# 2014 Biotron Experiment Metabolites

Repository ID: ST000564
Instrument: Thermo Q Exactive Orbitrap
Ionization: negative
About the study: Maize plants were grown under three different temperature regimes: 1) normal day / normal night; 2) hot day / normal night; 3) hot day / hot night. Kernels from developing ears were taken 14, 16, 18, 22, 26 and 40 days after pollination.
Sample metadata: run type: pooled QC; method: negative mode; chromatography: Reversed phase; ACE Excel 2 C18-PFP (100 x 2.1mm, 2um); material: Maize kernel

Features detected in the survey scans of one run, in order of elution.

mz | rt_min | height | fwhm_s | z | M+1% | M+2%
140.9861 | 16.96 | 1.7e5 | 3 | - | - | -
244.9853 | 16.96 | 7.4e4 | 112 | - | - | -
859.6263 | 16.96 | 6.4e4 | 54 | - | - | -
374.9056 | 16.96 | 4.3e4 | 24 | - | - | -
197.0289 | 16.96 | 2.6e4 | 21 | - | - | -
845.6120 | 16.97 | 5.4e4 | 60 | 1 | 37 | -
881.4781 | 16.97 | 2.6e4 | 12 | 1 | 56 | -
92.9276 | 16.97 | 1.8e4 | 6 | - | - | -
695.4647 | 16.97 | 1.4e5 | 42 | - | - | -
883.5972 | 16.97 | 5.5e4 | 10 | - | - | -
197.9628 | 16.97 | 4.2e4 | 26 | - | - | -
212.9788 | 16.97 | 3.5e4 | 28 | - | - | -
308.9155 | 16.97 | 3.4e4 | 22 | - | - | -
461.2762 | 16.97 | 2.0e4 | 4 | - | - | -
98.9064 | 16.97 | 2.0e4 | 18 | - | - | -
138.0196 | 16.97 | 1.8e4 | 14 | - | - | -
744.5457 | 16.97 | 1.6e4 | 7 | - | - | -
536.1799 | 16.98 | 5.7e4 | 79 | - | - | -
820.5626 | 16.98 | 2.9e4 | 26 | - | - | -
115.0034 | 16.98 | 1.9e4 | 4 | - | - | -
264.9343 | 16.98 | 1.9e4 | 18 | - | - | -
322.9138 | 16.98 | 1.8e4 | 28 | - | - | -
743.5428 | 16.99 | 4.9e4 | 28 | - | - | -
262.9757 | 16.99 | 3.1e4 | 24 | - | - | -
160.9352 | 16.99 | 2.1e4 | 9 | - | - | -
138.8601 | 16.99 | 2.0e4 | 29 | - | - | -
94.9247 | 16.99 | 1.5e4 | 9 | - | - | -
696.4703 | 17.00 | 6.7e4 | 24 | - | - | -
800.5457 | 17.00 | 4.5e4 | 16 | - | - | -
100.0037 | 17.00 | 3.5e4 | 20 | - | - | -
113.1102 | 17.00 | 2.8e4 | 23 | - | - | -
896.5582 | 17.00 | 2.5e4 | 51 | - | - | -
112.8600 | 17.00 | 1.9e4 | 23 | - | - | -
94.9945 | 17.00 | 1.7e4 | 16 | - | - | -
179.0712 | 17.00 | 1.5e4 | 3 | - | - | -
858.6228 | 17.00 | 1.2e5 | 153 | - | - | -
813.4909 | 17.00 | 8.4e4 | 15 | - | - | -
829.5768 | 17.00 | 4.7e4 | 98 | - | - | -
176.8432 | 17.00 | 2.4e4 | 22 | - | - | -
139.0148 | 17.00 | 2.1e4 | 19 | - | - | -
188.9362 | 17.02 | 1.4e5 | 5 | - | - | -
187.0736 | 17.02 | 1.3e5 | 2 | - | - | -
204.0522 | 17.02 | 7.2e4 | 1 | - | - | -
202.9286 | 17.02 | 7.0e4 | 2 | - | - | -
162.0783 | 17.02 | 7.0e4 | 3 | - | - | -
197.0831 | 17.02 | 6.9e4 | 2 | - | - | -
169.9380 | 17.02 | 5.3e4 | 2 | - | - | -
135.0563 | 17.02 | 5.1e4 | 1 | - | - | -
169.9419 | 17.02 | 1.6e5 | 6 | - | - | -
185.9364 | 17.02 | 1.3e5 | 5 | - | - | -
164.0577 | 17.02 | 8.9e4 | 1 | - | - | -
122.0235 | 17.02 | 7.8e4 | 3 | - | - | -
150.0420 | 17.02 | 7.3e4 | 1 | - | - | -
137.0230 | 17.02 | 6.3e4 | 3 | - | - | -
125.9369 | 17.02 | 5.7e4 | 2 | - | - | -
177.0779 | 17.02 | 5.3e4 | 2 | - | - | -
147.9476 | 17.02 | 5.2e4 | 2 | - | - | -
123.0562 | 17.02 | 5.0e4 | 3 | - | - | -
207.9310 | 17.03 | 1.0e5 | 2 | - | - | -
110.9497 | 17.03 | 8.1e4 | 2 | - | - | -
389.1922 | 17.03 | 5.8e4 | 2 | - | - | -
189.0779 | 17.03 | 5.8e4 | 2 | - | - | -
185.9490 | 17.03 | 8.9e4 | 2 | - | - | -
204.9313 | 17.03 | 5.7e4 | 2 | - | - | -
173.0341 | 17.06 | 1.8e5 | 3 | - | - | -
163.0259 | 17.06 | 1.7e5 | 3 | - | - | -
162.0671 | 17.06 | 1.6e5 | 2 | - | - | -
186.9337 | 17.06 | 1.3e5 | 5 | - | - | -
225.0524 | 17.06 | 1.1e5 | 2 | - | - | -
211.0498 | 17.06 | 1.1e5 | 4 | - | - | -
197.0702 | 17.06 | 1.8e5 | 4 | - | - | -
165.9475 | 17.06 | 1.8e5 | 4 | - | - | -
151.0260 | 17.06 | 1.8e5 | 2 | - | - | -
199.0623 | 17.06 | 1.8e5 | 4 | - | - | -
178.9552 | 17.06 | 1.8e5 | 2 | - | - | -
190.0155 | 17.06 | 1.8e5 | 6 | - | - | -
175.0259 | 17.06 | 1.8e5 | 2 | - | - | -
235.0732 | 17.06 | 1.8e5 | 3 | - | - | -
126.0309 | 17.06 | 1.7e5 | 3 | - | - | -
186.0544 | 17.06 | 1.7e5 | 4 | - | - | -
210.0417 | 17.06 | 1.7e5 | 3 | - | - | -
210.0657 | 17.06 | 1.6e5 | 4 | - | - | -
109.0152 | 17.06 | 1.6e5 | 2 | - | - | -
185.0340 | 17.06 | 1.6e5 | 2 | - | - | -
113.0355 | 17.06 | 1.6e5 | 4 | - | - | -
187.9285 | 17.06 | 1.6e5 | 5 | - | - | -
222.0780 | 17.06 | 1.6e5 | 3 | - | - | -
84.0216 | 17.06 | 1.5e5 | 4 | - | - | -
98.0118 | 17.06 | 1.5e5 | 5 | - | - | -
136.9448 | 17.06 | 1.5e5 | 4 | - | - | -
98.0244 | 17.06 | 1.5e5 | 5 | - | - | -
202.0730 | 17.06 | 1.5e5 | 2 | - | - | -
222.0532 | 17.06 | 1.5e5 | 2 | - | - | -
96.0199 | 17.06 | 1.5e5 | 3 | - | - | -
171.0189 | 17.06 | 1.5e5 | 4 | - | - | -
150.0419 | 17.06 | 1.5e5 | 2 | - | - | -
180.0565 | 17.06 | 1.5e5 | 7 | - | - | -
175.0499 | 17.06 | 1.5e5 | 2 | - | - | -
209.0465 | 17.06 | 1.5e5 | 4 | - | - | -
209.0704 | 17.06 | 1.4e5 | 3 | - | - | -
210.0531 | 17.06 | 1.4e5 | 3 | - | - | -
187.0735 | 17.06 | 1.4e5 | 3 | - | - | -
209.9369 | 17.06 | 1.4e5 | 3 | - | - | -
163.0385 | 17.06 | 1.4e5 | 4 | - | - | -
218.0467 | 17.06 | 1.4e5 | 4 | - | - | -
224.0577 | 17.06 | 1.4e5 | 3 | - | - | -
198.0541 | 17.06 | 1.4e5 | 4 | - | - | -
199.0497 | 17.06 | 1.4e5 | 3 | - | - | -
176.9632 | 17.06 | 1.4e5 | 3 | - | - | -
162.9477 | 17.06 | 1.3e5 | 5 | - | - | -
150.0669 | 17.06 | 1.3e5 | 1 | - | - | -
233.0575 | 17.06 | 1.3e5 | 4 | - | - | -
225.0894 | 17.06 | 1.3e5 | 2 | - | - | -
214.0729 | 17.06 | 1.3e5 | 2 | - | - | -
188.0459 | 17.06 | 1.3e5 | 2 | - | - | -
196.0261 | 17.06 | 1.3e5 | 4 | - | - | -
185.0828 | 17.06 | 1.3e5 | 4 | - | - | -
194.0592 | 17.06 | 1.3e5 | 7 | - | - | -
236.0685 | 17.06 | 1.2e5 | 2 | - | - | -
197.9496 | 17.06 | 1.2e5 | 2 | - | - | -
199.0370 | 17.06 | 1.2e5 | 3 | - | - | -
211.0622 | 17.06 | 1.2e5 | 4 | - | - | -
237.0893 | 17.06 | 1.2e5 | 2 | - | - | -
212.0690 | 17.06 | 1.2e5 | 1 | - | - | -
123.0074 | 17.06 | 1.2e5 | 4 | - | - | -
198.0658 | 17.06 | 1.2e5 | 3 | - | - | -
213.0528 | 17.06 | 1.2e5 | 2 | - | - | -
148.0274 | 17.06 | 1.2e5 | 7 | - | - | -
174.9474 | 17.06 | 1.1e5 | 3 | - | - | -
136.0278 | 17.06 | 1.1e5 | 7 | - | - | -
219.0423 | 17.06 | 1.1e5 | 6 | - | - | -
224.0687 | 17.06 | 1.1e5 | 3 | - | - | -
208.0377 | 17.06 | 1.1e5 | 3 | - | - | -
234.0533 | 17.06 | 1.0e5 | 3 | - | - | -
220.0500 | 17.06 | 1.0e5 | 5 | - | - | -
164.0339 | 17.06 | 9.9e4 | 4 | - | - | -
97.0278 | 17.06 | 9.3e4 | 5 | - | - | -
160.0150 | 17.07 | 1.7e5 | 4 | - | - | -
196.0385 | 17.07 | 1.6e5 | 4 | - | - | -
79.0057 | 17.07 | 1.5e5 | 4 | - | - | -
177.0414 | 17.07 | 1.5e5 | 3 | - | - | -
205.0515 | 17.07 | 1.4e5 | 7 | - | - | -
152.0463 | 17.07 | 1.4e5 | 3 | - | - | -
176.0462 | 17.07 | 1.3e5 | 4 | - | - | -
207.0672 | 17.07 | 1.2e5 | 6 | - | - | -
187.0376 | 17.07 | 1.1e5 | 4 | - | - | -
159.9604 | 17.07 | 1.1e5 | 6 | - | - | -
247.0734 | 17.07 | 9.8e4 | 3 | - | - | -
188.0336 | 17.07 | 9.0e4 | 3 | - | - | -
78.0091 | 17.07 | 8.7e4 | 6 | - | - | -
213.0893 | 17.07 | 8.4e4 | 2 | - | - | -
138.9366 | 17.08 | 1.5e5 | 6 | - | - | -
178.0156 | 17.08 | 6.7e4 | 8 | - | - | -
112.0151 | 17.08 | 1.5e5 | 8 | - | - | -
184.9420 | 17.08 | 1.2e5 | 4 | - | - | -
162.9824 | 17.08 | 7.1e4 | 7 | - | - | -
110.9416 | 17.09 | 1.0e5 | 8 | - | - | -
161.0229 | 17.09 | 8.8e4 | 4 | - | - | -
156.0077 | 17.09 | 1.6e5 | 10 | - | - | -
111.9373 | 17.09 | 1.6e5 | 8 | - | - | -
82.9714 | 17.09 | 9.3e4 | 7 | - | - | -
181.0154 | 17.09 | 7.1e4 | 6 | - | - | -
122.9650 | 17.10 | 1.8e5 | 6 | - | - | -
178.0409 | 17.10 | 1.2e5 | 5 | - | - | -
150.9474 | 17.10 | 1.2e5 | 9 | - | - | -
167.9499 | 17.10 | 9.6e4 | 5 | - | - | -
125.9368 | 17.10 | 8.0e4 | 5 | - | - | -
114.0307 | 17.10 | 6.8e4 | 4 | - | - | -
131.0614 | 17.10 | 6.6e4 | 4 | - | - | -
140.9393 | 17.10 | 1.3e5 | 13 | - | - | -
110.0119 | 17.10 | 1.2e5 | 7 | - | - | -
135.9449 | 17.10 | 8.5e4 | 7 | - | - | -
165.0330 | 17.10 | 8.4e4 | 12 | - | - | -
117.9502 | 17.10 | 7.3e4 | 8 | - | - | -
153.0456 | 17.11 | 6.3e4 | 7 | - | - | -
119.0613 | 17.11 | 5.7e4 | 6 | - | - | -
177.0330 | 17.11 | 5.4e4 | 8 | - | - | -
115.0066 | 17.12 | 7.8e4 | 8 | - | - | -
127.0130 | 17.12 | 5.1e4 | 7 | - | - | -
147.9603 | 17.13 | 1.6e5 | 13 | - | - | -
147.9476 | 17.13 | 1.2e5 | 9 | - | - | -
114.0219 | 17.13 | 1.1e5 | 4 | - | - | -
163.9553 | 17.13 | 1.1e5 | 10 | - | - | -
189.0207 | 17.13 | 1.0e5 | 8 | - | - | -
148.9554 | 17.13 | 9.3e4 | 8 | - | - | -
164.0126 | 17.13 | 8.5e4 | 8 | - | - | -
134.9529 | 17.13 | 8.4e4 | 6 | - | - | -
123.9578 | 17.13 | 8.2e4 | 5 | - | - | -
205.0263 | 17.13 | 7.8e4 | 5 | - | - | -
203.0362 | 17.13 | 7.5e4 | 7 | - | - | -
208.0381 | 17.13 | 6.7e4 | 2 | - | - | -
123.9603 | 17.13 | 6.5e4 | 4 | - | - | -
173.9368 | 17.13 | 5.9e4 | 10 | - | - | -
162.0672 | 17.13 | 5.3e4 | 4 | - | - | -
112.0190 | 17.13 | 1.2e5 | 14 | - | - | -
113.9985 | 17.13 | 6.3e4 | 7 | - | - | -
128.0017 | 17.13 | 5.8e4 | 2 | - | - | -
138.9599 | 17.14 | 1.3e5 | 9 | - | - | -
100.0062 | 17.14 | 7.9e4 | 7 | - | - | -
145.0643 | 17.14 | 5.5e4 | 4 | - | - | -
179.0486 | 17.14 | 4.6e4 | 4 | - | - | -
141.9235 | 17.14 | 1.2e5 | 13 | - | - | -
125.0145 | 17.14 | 8.5e4 | 18 | - | - | -
103.0062 | 17.14 | 6.4e4 | 9 | - | - | -
141.9471 | 17.14 | 5.6e4 | 6 | - | - | -
145.0041 | 17.14 | 5.1e4 | 2 | - | - | -
104.0141 | 17.14 | 4.5e4 | 7 | - | - | -
114.0219 | 17.15 | 9.5e4 | 1 | - | - | -
124.0063 | 17.15 | 6.8e4 | 3 | - | - | -
138.9474 | 17.15 | 6.8e4 | 5 | - | - | -
108.0328 | 17.15 | 6.0e4 | 5 | - | - | -
115.0511 | 17.16 | 1.3e5 | 12 | - | - | -
220.0500 | 17.16 | 4.6e4 | 5 | - | - | -
181.0346 | 17.16 | 4.3e4 | 3 | - | - | -
114.0219 | 17.17 | 1.1e5 | 2 | - | - | -
118.0175 | 17.17 | 6.2e4 | 6 | - | - | -
132.9233 | 17.17 | 4.9e4 | 12 | - | - | -
185.0828 | 17.18 | 3.5e4 | 1 | - | - | -
124.0065 | 17.19 | 5.8e4 | 5 | - | - | -
152.0375 | 17.19 | 4.6e4 | 9 | - | - | -
148.0026 | 17.19 | 4.5e4 | 3 | - | - | -
161.0350 | 17.19 | 4.4e4 | 3 | - | - | -
180.0193 | 17.19 | 4.2e4 | 2 | - | - | -
126.9050 | 17.19 | 3.8e4 | 2 | - | - | -
207.9787 | 17.19 | 3.6e4 | 3 | - | - | -
120.0091 | 17.19 | 5.1e4 | 4 | - | - | -
132.9495 | 17.19 | 3.6e4 | 2 | - | - | -
136.0278 | 17.20 | 5.1e4 | 8 | - | - | -
124.9529 | 17.20 | 4.4e4 | 3 | - | - | -
100.0062 | 17.20 | 7.8e4 | 3 | - | - | -
231.0424 | 17.20 | 3.7e4 | 2 | - | - | -
138.0224 | 17.20 | 3.4e4 | 8 | - | - | -
150.0420 | 17.21 | 1.4e5 | 2 | - | - | -
161.0580 | 17.21 | 1.1e5 | 2 | - | - | -
149.0580 | 17.21 | 9.6e4 | 2 | - | - | -
111.0310 | 17.21 | 9.6e4 | 2 | - | - | -
176.0576 | 17.21 | 7.7e4 | 5 | - | - | -
151.0260 | 17.21 | 7.3e4 | 2 | - | - | -
127.0258 | 17.21 | 6.1e4 | 6 | - | - | -
187.0736 | 17.21 | 4.4e4 | 3 | - | - | -
140.0378 | 17.23 | 3.9e4 | 2 | - | - | -
122.0244 | 17.23 | 3.3e4 | 5 | - | - | -
159.0503 | 17.23 | 2.9e4 | 2 | - | - | -
147.0438 | 17.23 | 7.0e4 | 5 | - | - | -
118.9926 | 17.23 | 2.6e4 | 2 | - | - | -
128.0378 | 17.25 | 1.4e5 | 2 | - | - | -
152.0463 | 17.25 | 2.4e4 | 3 | - | - | -
155.0315 | 17.26 | 3.3e4 | 3 | - | - | -
204.0438 | 17.26 | 2.4e4 | 3 | - | - | -
100.0062 | 17.27 | 6.6e4 | 3 | - | - | -
147.0392 | 17.27 | 3.2e4 | 3 | - | - | -
182.0551 | 17.27 | 2.7e4 | 9 | - | - | -
207.0304 | 17.27 | 2.6e4 | 2 | - | - | -
115.9923 | 17.27 | 1.9e4 | 3 | - | - | -
131.0254 | 17.27 | 1.5e5 | 5 | - | - | -
114.0220 | 17.27 | 7.5e4 | 3 | - | - | -
124.0065 | 17.27 | 5.4e4 | 4 | - | - | -
155.0317 | 17.27 | 4.3e4 | 11 | - | - | -
127.0131 | 17.27 | 3.3e4 | 7 | - | - | -
162.0095 | 17.27 | 3.0e4 | 11 | - | - | -
172.0151 | 17.27 | 2.7e4 | 3 | - | - | -
180.0193 | 17.27 | 2.5e4 | 7 | - | - | -
124.9529 | 17.27 | 2.4e4 | 9 | - | - | -
132.9490 | 17.27 | 2.2e4 | 2 | - | - | -
122.0245 | 17.28 | 3.4e4 | 5 | - | - | -
133.0644 | 17.28 | 2.2e4 | 2 | - | - | -
104.0332 | 17.29 | 2.1e4 | 3 | - | - | -
136.0627 | 17.29 | 2.3e4 | 3 | - | - | -
104.9278 | 17.30 | 2.3e4 | 2 | - | - | -
125.9368 | 17.30 | 2.0e4 | 2 | - | - | -
155.9501 | 17.33 | 2.4e4 | 3 | - | - | -
147.0391 | 17.33 | 1.9e4 | 2 | - | - | -
124.0064 | 17.34 | 5.0e4 | 4 | - | - | -
136.0065 | 17.34 | 2.4e4 | 3 | - | - | -
125.0467 | 17.34 | 2.1e4 | 6 | - | - | -
123.0393 | 17.34 | 2.2e4 | 4 | - | - | -
115.0400 | 17.34 | 2.1e4 | 5 | - | - | -
212.0576 | 17.34 | 2.0e4 | 2 | - | - | -
159.0199 | 17.35 | 2.6e4 | 6 | - | - | -
146.0722 | 17.35 | 2.2e4 | 2 | - | - | -
149.0229 | 17.35 | 2.2e4 | 5 | - | - | -
122.0247 | 17.35 | 3.1e4 | 6 | - | - | -
163.0382 | 17.35 | 2.7e4 | 4 | - | - | -
185.0338 | 17.35 | 2.4e4 | 7 | - | - | -
135.9449 | 17.35 | 2.3e4 | 4 | - | - | -
179.0486 | 17.35 | 2.2e4 | 4 | - | - | -
131.0251 | 17.36 | 8.4e4 | 5 | - | - | -
100.0062 | 17.37 | 5.6e4 | 7 | - | - | -
147.0438 | 17.37 | 4.2e4 | 6 | - | - | -
115.0064 | 17.37 | 2.9e4 | 7 | - | - | -
157.0348 | 17.37 | 2.4e4 | 10 | - | - | -
181.0154 | 17.37 | 2.4e4 | 6 | - | - | -
180.0394 | 17.37 | 2.0e4 | 4 | - | - | -
161.0351 | 17.37 | 1.9e4 | 6 | - | - | -
146.0313 | 17.38 | 2.3e4 | 2 | - | - | -
143.0126 | 17.38 | 2.1e4 | 8 | - | - | -
112.0190 | 17.38 | 7.3e4 | 2 | - | - | -
154.0508 | 17.38 | 2.4e4 | 6 | - | - | -
159.9603 | 17.38 | 2.1e4 | 8 | - | - | -
152.0366 | 17.38 | 2.0e4 | 6 | - | - | -
140.0378 | 17.38 | 2.0e4 | 5 | - | - | -
114.0344 | 17.38 | 2.0e4 | 3 | - | - | -
218.9921 | 17.39 | 2.7e4 | 12 | - | - | -
223.0734 | 17.39 | 2.1e4 | 6 | - | - | -
142.0363 | 17.39 | 1.9e4 | 3 | - | - | -
105.9356 | 17.39 | 1.9e4 | 4 | - | - | -
175.0373 | 17.41 | 2.8e4 | 4 | - | - | -
198.0537 | 17.41 | 2.5e4 | 3 | - | - | -
169.0348 | 17.41 | 2.0e4 | 3 | - | - | -
211.0735 | 17.41 | 1.9e4 | 2 | - | - | -
138.0223 | 17.42 | 1.8e4 | 2 | - | - | -
112.0190 | 17.42 | 6.3e4 | 3 | - | - | -
147.0438 | 17.43 | 4.4e4 | 3 | - | - | -
210.0417 | 17.43 | 2.6e4 | 7 | - | - | -
139.9316 | 17.43 | 2.3e4 | 3 | - | - | -
81.0044 | 17.43 | 2.3e4 | 4 | - | - | -
237.9905 | 17.43 | 2.1e4 | 5 | - | - | -
164.0464 | 17.43 | 2.0e4 | 3 | - | - | -
124.0064 | 17.43 | 5.3e4 | 2 | - | - | -
134.0723 | 17.43 | 1.7e4 | 2 | - | - | -
122.0247 | 17.44 | 3.5e4 | 5 | - | - | -
90.0336 | 17.44 | 1.8e4 | 3 | - | - | -
152.0367 | 17.45 | 2.0e4 | 4 | - | - | -
123.9577 | 17.45 | 1.6e4 | 2 | - | - | -
111.0450 | 17.46 | 2.1e4 | 3 | - | - | -
124.0065 | 17.46 | 4.4e4 | 2 | - | - | -
151.0512 | 17.46 | 1.9e4 | 2 | - | - | -
228.9885 | 17.46 | 1.6e4 | 2 | - | - | -
122.9652 | 17.47 | 2.1e4 | 5 | - | - | -
210.0783 | 17.47 | 1.8e4 | 2 | - | - | -
100.0190 | 17.47 | 1.7e4 | 5 | - | - | -
210.0417 | 17.48 | 2.9e4 | 2 | - | - | -
154.9423 | 17.48 | 1.7e4 | 3 | - | - | -
125.0144 | 17.48 | 5.5e4 | 5 | - | - | -
118.0175 | 17.48 | 2.6e4 | 3 | - | - | -
100.0062 | 17.49 | 5.4e4 | 2 | - | - | -
